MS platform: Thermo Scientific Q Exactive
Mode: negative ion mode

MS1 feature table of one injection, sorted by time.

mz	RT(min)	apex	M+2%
275.065	14.24	4.9e4	-
156.967	14.24	4.5e4	-
412.166	14.26	1.8e5	-
77.015	14.26	1.7e5	-
407.089	14.26	1.5e5	-
229.093	14.26	1.3e5	-
156.945	14.26	5.0e4	-
174.934	14.28	1.9e5	-
160.001	14.28	4.8e4	-
298.861	14.28	4.5e4	-
253.984	14.28	3.9e4	-
511.146	14.31	2.8e5	-
352.145	14.31	1.6e5	-
335.138	14.31	7.5e4	-
196.926	14.31	5.7e4	-
314.980	14.31	5.5e4	-
510.143	14.31	4.6e4	-
236.861	14.33	4.2e5	-
216.028	14.33	3.4e5	-
451.126	14.33	2.9e5	-
334.838	14.33	2.2e5	-
609.124	14.33	1.2e5	-
143.970	14.33	1.1e5	-
396.857	14.33	8.5e4	-
159.965	14.33	7.7e4	-
299.002	14.33	5.8e4	-
686.811	14.33	5.8e4	-
239.968	14.33	5.5e4	-
139.975	14.33	5.4e4	-
258.945	14.33	4.3e4	-
494.815	14.33	4.1e4	-
392.937	14.33	4.0e4	-
256.947	14.35	3.0e5	-
350.869	14.35	3.0e5	-
452.901	14.35	2.2e5	-
506.887	14.35	1.5e5	-
159.938	14.35	1.4e5	-
588.833	14.35	1.1e5	-
172.001	14.35	8.8e4	-
448.846	14.35	8.5e4	-
388.911	14.35	8.5e4	-
214.955	14.35	7.8e4	-
590.813	14.35	6.4e4	-
97.977	14.35	6.0e4	-
454.898	14.35	5.8e4	-
337.945	14.35	4.9e4	-
530.791	14.35	4.9e4	-
356.922	14.35	4.7e4	-
590.831	14.35	4.6e4	-
171.957	14.35	4.5e4	-
356.903	14.35	4.4e4	-
450.921	14.38	3.9e5	26
132.946	14.38	3.0e5	-
490.856	14.38	2.7e5	39
296.882	14.38	2.5e5	-
394.859	14.38	2.2e5	-
354.924	14.38	2.1e5	-
550.877	14.38	1.5e5	-
374.949	14.38	1.4e5	-
492.835	14.38	1.2e5	-
98.025	14.38	1.1e5	-
290.934	14.38	1.1e5	-
432.815	14.38	1.0e5	-
548.898	14.38	9.0e4	-
336.971	14.38	8.0e4	-
203.991	14.38	7.4e4	-
648.854	14.38	6.8e4	-
216.994	14.38	6.2e4	-
396.838	14.38	5.9e4	-
508.885	14.38	5.8e4	-
298.880	14.38	5.7e4	-
552.875	14.38	4.7e4	-
299.989	14.38	4.6e4	-
434.813	14.38	4.4e4	-
454.880	14.38	4.3e4	-
494.833	14.38	4.1e4	-
532.770	14.38	3.9e4	-
160.968	14.40	1.0e5	-
238.859	14.40	9.3e4	-
160.993	14.40	7.6e4	-
116.978	14.40	6.6e4	-
336.817	14.40	5.8e4	-
121.014	14.40	4.7e4	-
376.906	14.40	4.3e4	-
99.046	14.40	4.1e4	-
192.957	14.42	2.9e5	-
157.013	14.42	8.9e4	-
336.836	14.42	7.9e4	-
156.971	14.42	6.9e4	-
328.890	14.42	6.3e4	-
157.018	14.42	6.1e4	-
156.962	14.42	5.5e4	-
95.986	14.45	5.3e4	-
230.913	14.45	4.9e4	-
434.794	14.45	4.8e4	-
156.969	14.47	5.2e4	-
156.970	14.49	4.6e4	-
157.931	14.49	4.0e4	-
77.015	14.52	1.5e5	-
219.002	14.54	1.1e5	-
120.012	14.54	7.8e4	-
157.005	14.57	6.8e4	-
160.949	14.59	2.7e5	-
116.959	14.59	1.4e5	-
204.986	14.61	1.7e5	-
117.955	14.61	4.9e4	-
96.969	14.66	7.1e4	-
162.939	14.69	2.1e5	-
76.970	14.69	1.8e5	-
135.895	14.69	7.7e4	-
96.977	14.69	6.5e4	-
106.041	14.69	5.9e4	-
161.944	14.69	5.5e4	-
220.887	14.71	1.1e5	-
95.980	14.71	9.9e4	-
318.864	14.71	6.3e4	-
334.895	14.71	4.0e4	-
157.054	14.73	2.0e5	-
136.891	14.73	2.0e5	-
189.013	14.73	1.5e5	-
278.929	14.73	1.3e5	-
236.918	14.73	9.1e4	-
203.028	14.73	8.9e4	-
302.890	14.73	7.5e4	-
270.003	14.73	4.5e4	-
360.932	14.76	4.9e4	-
318.921	14.76	4.7e4	-
196.983	14.78	2.1e5	-
220.944	14.78	1.9e5	-
100.985	14.78	1.5e5	-
302.947	14.78	1.3e5	-
144.975	14.78	1.2e5	-
286.916	14.78	9.2e4	-
336.971	14.78	7.4e4	-
368.919	14.78	6.5e4	-
376.963	14.78	6.5e4	-
134.973	14.78	4.1e4	-
96.976	14.80	3.5e5	-
99.926	14.80	2.7e5	-
313.171	14.80	2.2e5	-
195.905	14.80	1.6e5	-
162.960	14.80	1.3e5	-
159.939	14.80	1.2e5	-
384.950	14.80	1.0e5	-
118.927	14.80	8.2e4	-
310.934	14.80	7.4e4	-
137.024	14.80	6.6e4	-
188.939	14.80	6.2e4	-
208.020	14.80	5.0e4	-
237.952	14.80	4.8e4	-
272.883	14.80	4.4e4	-
450.922	14.80	4.2e4	-
224.165	14.83	4.2e5	-
344.958	14.83	3.0e5	-
101.981	14.83	2.4e5	-
232.979	14.83	2.2e5	-
278.000	14.83	1.8e5	-
270.942	14.83	1.5e5	-
232.924	14.83	1.4e5	-
173.957	14.83	1.0e5	-
197.993	14.83	9.1e4	-
293.999	14.83	7.7e4	-
548.955	14.83	7.5e4	-
300.991	14.83	7.0e4	-
101.010	14.83	5.6e4	-
161.035	14.83	5.5e4	-
352.945	14.85	2.6e5	-
426.961	14.85	2.3e5	-
156.001	14.85	1.8e5	-
147.946	14.85	1.8e5	-
235.181	14.85	1.6e5	-
258.986	14.85	1.4e5	-
466.953	14.85	1.2e5	-
404.998	14.85	7.5e4	-
166.983	14.87	4.1e5	-
508.963	14.87	3.3e5	-
516.950	14.87	2.2e5	-
434.948	14.87	2.0e5	-
227.004	14.87	1.7e5	-
494.969	14.87	1.5e5	-
180.931	14.87	1.4e5	-
245.097	14.87	1.3e5	-
268.041	14.87	1.1e5	-
638.946	14.87	1.1e5	-
283.028	14.87	1.0e5	-
556.943	14.87	6.8e4	-
197.048	14.90	2.8e5	-
343.001	14.90	2.8e5	-
265.074	14.90	1.8e5	-
576.972	14.90	1.7e5	-
137.027	14.90	1.6e5	-
375.178	14.90	1.3e5	-
215.015	14.90	1.2e5	-
101.006	14.90	1.2e5	-
432.047	14.90	1.0e5	-
590.967	14.92	2.5e5	-
524.995	14.92	2.1e5	-
352.212	14.92	1.9e5	-
425.004	14.92	1.8e5	-
720.950	14.92	1.6e5	-
198.074	14.92	1.4e5	-
350.044	14.92	1.1e5	-
95.025	14.92	1.1e5	-
82.002	14.92	5.7e4	-
137.036	14.92	5.3e4	-
504.970	14.94	3.1e5	-
118.051	14.94	3.0e5	-
672.970	14.94	2.9e5	-
721.958	14.94	2.7e5	-
802.952	14.94	2.2e5	-
82.003	14.94	1.7e5	-
897.944	14.94	1.6e5	-
212.090	14.94	1.6e5	-
134.047	14.94	1.4e5	-
299.006	14.94	1.2e5	-
282.057	14.94	1.2e5	-
456.008	14.94	5.1e4	-
512.986	14.97	4.0e5	-
141.037	14.97	3.8e5	-
118.969	14.97	3.5e5	-
731.011	14.97	3.2e5	-
100.009	14.97	2.2e5	-
140.985	14.97	2.1e5	-
754.973	14.97	1.9e5	-
606.969	14.97	1.9e5	-
140.991	14.97	1.8e5	-
639.956	14.97	1.7e5	-
565.968	14.97	1.7e5	-
209.999	14.97	1.5e5	-
331.000	14.97	1.3e5	-
524.966	14.97	1.3e5	-
267.090	14.97	1.2e5	-
99.037	14.97	1.2e5	-
966.957	14.97	7.3e4	-
557.952	14.97	5.9e4	-
427.300	14.97	5.7e4	-
675.022	14.97	5.6e4	-
282.975	14.97	5.6e4	-
463.968	14.97	5.1e4	-
594.989	14.99	4.1e5	-
822.981	14.99	3.1e5	-
554.014	14.99	2.5e5	-
201.020	14.99	2.5e5	-
884.954	14.99	1.9e5	-
763.462	14.99	1.5e5	-
140.008	14.99	1.4e5	-
710.981	14.99	1.4e5	-
364.060	14.99	1.4e5	-
836.975	14.99	1.4e5	-
304.968	14.99	7.4e4	-
918.977	14.99	7.0e4	-
140.992	15.01	4.5e5	-
635.990	15.01	3.4e5	-
740.978	15.01	3.2e5	-
669.478	15.01	3.1e5	-
803.961	15.01	2.9e5	-
904.983	15.01	2.5e5	-
546.474	15.01	1.8e5	-
493.491	15.01	1.8e5	-
262.877	15.01	1.6e5	-
140.910	15.01	1.3e5	-
136.991	15.01	1.1e5	-
135.045	15.01	1.1e5	-
968.466	15.01	6.8e4	-
860.994	15.02	3.8e5	-
141.047	15.02	2.5e5	-
554.489	15.02	1.9e5	-
345.220	15.02	1.7e5	-
845.965	15.02	1.6e5	-
633.977	15.02	1.5e5	-
131.090	15.02	1.5e5	-
140.910	15.02	1.3e5	-
804.462	15.02	7.9e4	-
504.995	15.02	7.2e4	-
364.978	15.02	6.4e4	-
429.022	15.03	2.8e5	-
647.971	15.03	2.5e5	-
688.972	15.03	2.3e5	-
140.986	15.03	1.8e5	-
729.974	15.03	1.6e5	-
140.984	15.03	1.4e5	-
203.032	15.03	1.3e5	-
770.976	15.03	5.9e4	-
140.798	15.04	2.3e5	-
141.195	15.04	2.0e5	-
717.017	15.04	1.7e5	-
636.492	15.04	1.6e5	-
113.993	15.04	6.0e4	-
914.985	15.05	4.0e5	-
628.477	15.05	2.9e5	-
967.966	15.05	2.5e5	-
141.235	15.05	2.4e5	-
785.013	15.05	2.1e5	-
140.837	15.05	1.8e5	-
292.002	15.05	1.4e5	-
927.465	15.05	1.2e5	-
426.738	15.05	6.1e4	-
589.010	15.05	5.7e4	-
710.479	15.06	3.2e5	-
280.978	15.06	3.0e5	-
412.991	15.06	2.1e5	-
494.994	15.06	2.0e5	-
141.056	15.06	1.8e5	-
595.491	15.06	1.8e5	-
321.018	15.06	5.8e4	-
616.997	15.07	3.1e5	-
927.968	15.07	2.7e5	-
471.008	15.07	2.1e5	-
157.011	15.07	2.1e5	-
676.992	15.07	1.9e5	-
141.177	15.07	6.4e4	-
197.048	15.08	2.0e5	-
140.985	15.08	1.8e5	-
942.996	15.08	1.7e5	-
344.812	15.08	1.6e5	-
636.017	15.08	1.2e5	-
136.051	15.08	9.2e4	-
507.007	15.08	5.5e4	-
141.053	15.09	1.4e5	-
143.075	15.09	1.3e5	-
605.016	15.09	1.2e5	-
987.011	15.10	2.1e5	-
576.972	15.10	2.0e5	-
813.015	15.11	1.6e5	-
344.809	15.11	1.6e5	-
677.494	15.11	7.1e4	-
904.507	15.11	6.8e4	-
635.990	15.11	2.9e5	-
701.022	15.11	2.0e5	-
956.486	15.11	1.8e5	-
996.986	15.11	1.7e5	-
305.084	15.11	1.5e5	-
705.985	15.11	1.4e5	-
345.221	15.11	1.1e5	-
223.057	15.11	1.1e5	-
792.483	15.12	3.2e5	-
647.971	15.12	2.8e5	-
576.997	15.12	2.8e5	-
444.984	15.12	2.0e5	-
623.981	15.12	8.0e4	-
800.047	15.12	8.0e4	-
845.464	15.12	7.3e4	-
201.025	15.12	6.3e4	-
223.068	15.12	5.7e4	-
116.928	15.13	2.7e5	-
375.178	15.13	1.5e5	-
751.481	15.14	3.6e5	-
833.483	15.14	2.6e5	-
837.995	15.14	2.2e5	-
886.465	15.14	1.5e5	-
456.016	15.15	7.5e4	-
699.000	15.16	3.8e5	-
82.003	15.16	2.0e5	-
744.512	15.16	1.5e5	-
621.007	15.16	1.5e5	-
144.024	15.17	4.3e5	-
304.962	15.17	1.9e5	-
224.999	15.17	1.8e5	-
129.055	15.17	6.4e4	-
225.026	15.18	3.0e5	-
741.004	15.19	3.8e5	-
945.007	15.19	3.0e5	-
305.857	15.19	2.0e5	-
608.988	15.19	1.6e5	-
955.986	15.20	3.9e5	-
905.008	15.20	3.5e5	-
885.964	15.20	3.0e5	-
987.011	15.20	2.1e5	-
810.524	15.20	1.7e5	-
884.955	15.20	1.5e5	-
769.524	15.20	8.6e4	-
470.357	15.20	7.5e4	-
222.971	15.20	7.0e4	-
662.998	15.20	6.0e4	-
673.027	15.21	3.3e5	-
915.986	15.21	1.9e5	-
101.024	15.21	7.8e4	-
141.041	15.22	4.4e5	-
674.538	15.22	2.6e5	-
221.030	15.22	1.5e5	-
997.489	15.22	7.6e4	-
140.985	15.23	2.7e5	-
755.993	15.23	2.2e5	-
304.945	15.23	1.5e5	-
387.113	15.23	8.0e4	-
305.100	15.23	6.5e4	-
94.980	15.24	2.3e5	-
116.928	15.24	2.3e5	-
838.498	15.24	7.6e4	-
74.023	15.24	5.4e4	-
863.005	15.25	2.7e5	-
226.027	15.25	2.4e5	-
511.025	15.25	2.0e5	-
121.014	15.25	1.6e5	-
143.075	15.25	1.5e5	-
781.503	15.25	8.5e4	-
262.876	15.25	7.2e4	-
72.072	15.25	5.8e4	-
744.012	15.25	4.0e5	-
82.003	15.25	1.9e5	-
